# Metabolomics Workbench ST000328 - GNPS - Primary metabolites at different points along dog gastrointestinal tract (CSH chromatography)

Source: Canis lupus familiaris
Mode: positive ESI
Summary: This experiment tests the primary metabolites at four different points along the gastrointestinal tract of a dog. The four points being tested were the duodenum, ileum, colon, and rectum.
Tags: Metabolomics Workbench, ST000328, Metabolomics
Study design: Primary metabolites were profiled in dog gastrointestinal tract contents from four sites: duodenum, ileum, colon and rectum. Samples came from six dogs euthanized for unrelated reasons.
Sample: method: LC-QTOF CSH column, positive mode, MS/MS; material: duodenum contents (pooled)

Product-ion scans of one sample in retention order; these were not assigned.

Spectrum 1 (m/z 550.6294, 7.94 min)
- 550.6292 100
- 88.0498 18
- 344.1226 8
- 175.0587 6
- 348.2501 6
- 278.8955 6
- 361.2862 5
- 336.1576 4
- 84.9004 3
- 96.0217 3
- 527.0262 3
- 515.3814 3
- 189.8147 3
- 175.1074 3
- 47.9284 3
- 479.2905 3
- 547.0389 2
- 542.4468 2

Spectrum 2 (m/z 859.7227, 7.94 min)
- 184.0722 100
- 227.9620 15
- 184.1152 14
- 849.4156 12
- 826.2546 8
- 670.3455 5
- 184.1846 5
- 779.9000 5
- 187.0401 4
- 99.0513 4
- 688.2351 4
- 724.8260 4
- 195.0023 4
- 243.0979 4
- 343.7704 4
- 705.3992 4
- 669.6917 3
- 159.9379 3

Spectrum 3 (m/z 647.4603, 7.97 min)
- 647.4589 100
- 441.2832 28
- 329.1719 17
- 336.8642 12
- 45.0313 12
- 380.2882 10
- 189.1628 9
- 559.3803 6
- 456.9331 5
- 315.8833 5
- 565.8924 4
- 42.9540 4
- 431.3953 4
- 184.9491 4
- 86.1036 4
- 561.2700 4
- 459.2095 4
- 189.2063 4

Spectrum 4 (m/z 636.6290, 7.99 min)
- 264.2675 100
- 618.6109 27
- 351.2917 21
- 250.2474 19
- 282.2752 14
- 236.2347 11
- 74.0125 8
- 310.3112 8
- 265.2734 7
- 252.2631 5
- 600.6097 5
- 60.0470 5
- 218.7527 4
- 250.9787 4
- 512.4139 4
- 618.6996 4
- 278.2944 4
- 250.2946 4

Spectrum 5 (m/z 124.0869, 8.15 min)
- 42.0370 100
- 83.0591 40
- 42.0539 22
- 73.0974 19
- 108.0621 18
- 82.0748 15

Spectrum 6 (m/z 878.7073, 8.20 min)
- 878.7097 100
- 604.3594 4
- 537.7340 4
- 831.0803 3
- 335.2740 3
- 834.9266 2
- 452.7204 2
- 567.2345 2
- 776.6451 2
- 604.4346 2
- 452.7831 2
- 660.2852 2
- 343.1552 2
- 242.7861 2
- 453.7603 2
- 737.5012 2
- 500.0448 2
- 458.5320 2

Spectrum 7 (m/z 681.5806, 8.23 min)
- 681.5809 100
- 89.0662 26
- 76.0395 10
- 624.9399 7
- 291.7310 6
- 350.2262 5
- 560.9297 5
- 534.7688 5
- 93.8891 4
- 576.4787 4
- 445.7700 4
- 481.2419 4
- 313.3127 4
- 320.9789 4
- 418.3114 4
- 608.3620 4
- 382.2493 4
- 504.7321 4

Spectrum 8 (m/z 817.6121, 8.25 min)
- 817.6118 100
- 197.0847 13
- 184.0805 7
- 439.6907 7
- 801.6707 7
- 316.0258 5
- 678.4966 5
- 292.3498 4
- 431.2043 4
- 795.6417 4
- 267.2122 4
- 184.1080 3
- 198.0777 3
- 186.8202 3
- 791.5375 3
- 271.7195 3
- 232.9165 3
- 763.7822 3

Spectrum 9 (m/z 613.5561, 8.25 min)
- 613.5524 100
- 83.0859 35
- 275.2034 21
- 356.9760 12
- 81.0630 11
- 402.8007 9
- 424.8341 8
- 83.1183 7
- 338.0146 6
- 450.8999 5
- 402.8513 5
- 275.3005 5
- 176.0590 5
- 80.9492 4
- 411.0724 4
- 320.1461 4
- 571.5765 4
- 433.3779 4

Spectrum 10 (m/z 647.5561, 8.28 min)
- 647.5613 100
- 573.0515 12
- 197.8443 7
- 281.2917 6
- 334.1305 3
- 616.5396 3
- 147.8826 3
- 125.0631 3
- 605.8048 2
- 256.9353 2
- 625.7266 2
- 524.3663 2
- 481.0782 2
- 575.2495 2
- 520.8342 2
- 601.5669 2
- 166.1498 2
- 616.6076 2

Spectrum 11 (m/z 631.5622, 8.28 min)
- 631.5571 100
- 250.2554 12
- 264.2630 10
- 265.0952 5
- 212.2357 5
- 134.9175 3
- 361.1960 3
- 111.0234 3
- 439.4996 2
- 547.0325 2
- 481.2546 2
- 438.7199 2
- 506.9023 2
- 56.9114 2
- 368.2746 2
- 422.4715 2
- 538.9278 2
- 349.9566 2

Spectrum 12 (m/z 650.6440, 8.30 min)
- 264.2716 100
- 282.2771 32
- 632.6401 30
- 252.2676 11
- 91.9799 11
- 338.0657 10
- 250.2436 8
- 349.0324 7
- 149.1304 6
- 337.9536 5
- 92.0262 4
- 250.9064 4
- 614.6176 4
- 103.1055 4
- 273.8638 4
- 47.9680 3
- 250.9790 3
- 632.7558 3

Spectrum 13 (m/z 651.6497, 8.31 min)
- 59.0592 100
- 265.2715 91
- 264.2734 72
- 283.2836 52
- 85.1069 26
- 252.8896 25
- 636.5342 23
- 615.6274 22
- 252.2634 20
- 266.2762 20
- 313.2737 19
- 433.8080 16
- 282.2902 14
- 82.0631 13
- 268.3118 9
- 619.7489 9
- 212.9557 9
- 258.7293 9

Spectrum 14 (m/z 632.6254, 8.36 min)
- 264.2706 100
- 292.2969 51
- 282.2783 42
- 614.6438 17
- 501.9473 13
- 159.0053 11
- 283.1175 11
- 204.7877 9
- 335.8742 8
- 280.1540 7
- 602.6368 6
- 292.3586 6
- 368.3945 6
- 562.2635 6
- 377.2792 6
- 527.6069 6
- 602.6860 5
- 573.3790 5

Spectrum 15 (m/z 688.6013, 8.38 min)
- 474.0813 100
- 474.2732 22
- 688.5989 20
- 660.3380 20
- 474.3235 14
- 660.4232 10
- 178.1138 8
- 474.8813 7
- 392.1724 7
- 474.3982 7
- 59.0580 7
- 555.0806 7
- 474.7989 7
- 365.3584 6
- 60.9273 6
- 330.8607 6
- 68.9591 6
- 379.3250 5

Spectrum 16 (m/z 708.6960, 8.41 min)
- 59.0595 100
- 146.9796 19
- 632.6116 12
- 355.9142 6
- 519.9166 6
- 147.1099 6
- 362.3562 5
- 632.7238 5
- 247.0719 5
- 209.1354 5
- 305.1457 5
- 661.7585 5
- 299.8910 5
- 328.9720 4
- 92.9232 4
- 301.6739 4
- 141.9023 4
- 604.1183 4

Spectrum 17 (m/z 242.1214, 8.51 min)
- 106.0653 100
- 106.0918 32
- 78.9822 18
- 67.0412 18
- 196.0745 15
- 212.1471 15
- 168.0504 8
- 106.1193 8
- 182.0780 7
- 214.0850 7
- 204.2620 5
- 193.0583 5
- 135.1278 5
- 78.0918 4
- 41.0413 4

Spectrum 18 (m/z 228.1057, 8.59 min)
- 106.0645 100
- 185.0443 32
- 168.0432 27
- 186.0542 13
- 109.1269 13
- 168.0953 13
- 99.0319 11
- 173.0767 11
- 106.1161 7
- 106.1413 6
- 186.0907 5
- 185.1531 4

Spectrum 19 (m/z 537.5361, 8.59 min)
- 254.2402 100
- 282.2762 92
- 281.2878 56
- 184.0694 46
- 310.3030 26
- 501.1099 24
- 198.2223 19
- 87.0812 12
- 501.1566 12
- 469.4448 11
- 290.3417 10
- 211.0657 10
- 511.0353 10
- 257.1036 9
- 201.1066 9
- 269.3293 9
- 278.1688 8
- 478.3225 8

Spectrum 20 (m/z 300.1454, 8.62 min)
- 106.0643 100
- 107.0650 13
- 93.0559 9
- 162.0732 7
- 184.0353 7
- 59.0627 5
- 132.0814 5
- 59.0763 5
- 107.0961 3
- 58.9572 3
- 236.8160 3
- 68.0196 3
- 139.0834 3
- 126.9803 3

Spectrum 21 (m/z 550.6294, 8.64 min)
- 550.6359 100
- 228.9534 25
- 296.2978 24
- 514.7039 20
- 211.1841 19
- 84.1009 17
- 296.3230 17
- 204.7581 16
- 89.0607 13
- 402.2694 13
- 211.2156 12
- 113.9066 11
- 366.8865 11
- 89.0765 11
- 275.2685 11
- 76.0040 10
- 483.5375 10
- 316.2831 9

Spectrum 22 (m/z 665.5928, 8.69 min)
- 264.2649 100
- 630.8212 51
- 383.3873 34
- 551.9050 30
- 497.8717 28
- 293.2667 26
- 629.6125 26
- 265.2725 25
- 528.3491 25
- 647.4311 25
- 278.2806 23
- 338.3585 22
- 647.6558 21
- 147.1634 20
- 93.0721 18
- 123.1222 17
- 630.5812 16
- 293.3006 16

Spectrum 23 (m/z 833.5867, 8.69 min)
- 833.5764 100
- 445.8986 23
- 447.3022 19
- 692.0303 18
- 495.7458 18
- 529.9741 17
- 204.8154 15
- 135.1489 14
- 830.7973 14
- 692.0811 13
- 234.0137 13
- 173.9359 12
- 727.3445 10
- 655.3796 10
- 827.3248 10
- 101.9672 9
- 219.9952 9
- 89.9278 9

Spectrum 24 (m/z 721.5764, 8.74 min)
- 721.5730 100
- 397.2760 48
- 59.0606 36
- 169.9399 13
- 385.2425 7
- 360.3749 6
- 363.8898 5
- 607.7216 5
- 611.6688 5
- 360.4181 5
- 347.2874 5
- 269.8202 4
- 204.2041 4
- 190.8620 4
- 46.9473 4
- 269.1696 4
- 473.7742 4
- 613.4457 4

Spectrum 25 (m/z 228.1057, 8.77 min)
- 106.0668 100
- 168.0438 75
- 169.0806 40
- 133.0605 17
- 168.1336 12
- 213.8119 10
- 169.1322 10
- 63.8951 9
- 106.1253 9
- 73.9009 9

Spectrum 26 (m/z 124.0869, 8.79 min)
- 42.0346 100
- 124.0850 53
- 80.0497 31
- 42.0665 26
- 115.0194 11

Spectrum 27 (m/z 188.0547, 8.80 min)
- 93.0591 100
- 106.0641 58
- 92.0511 30
- 151.0358 21
- 152.0361 9
- 93.1061 8
- 107.0670 5
- 115.0488 5
- 166.1071 4
- 105.9440 4
- 146.0845 4
- 161.0660 4
- 106.1125 4
- 71.9634 4

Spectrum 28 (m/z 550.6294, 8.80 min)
- 550.6282 100
- 533.3059 17
- 181.0740 7
- 503.4041 5
- 319.7141 4
- 119.8809 4
- 256.0967 4
- 490.1414 4
- 479.8068 4
- 543.2566 4
- 370.3605 3
- 527.5815 3
- 154.8864 3
- 271.7480 3
- 244.0126 3

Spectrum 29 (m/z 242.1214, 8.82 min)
- 106.0653 100
- 182.0604 30
- 196.0700 23
- 100.0229 18
- 168.0579 14
- 182.0974 11
- 104.9806 11
- 113.0178 10
- 123.0985 10
- 93.0563 9
- 134.0426 8
- 68.0988 7
- 217.2778 7
- 238.9158 7

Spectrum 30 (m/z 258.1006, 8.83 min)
- 106.0647 100
- 148.0804 23
- 198.9139 22
- 240.1333 7
- 152.1886 4
- 172.8272 4
- 220.0892 3
- 73.0604 3
- 70.0657 3
- 147.0526 3
- 134.9157 3
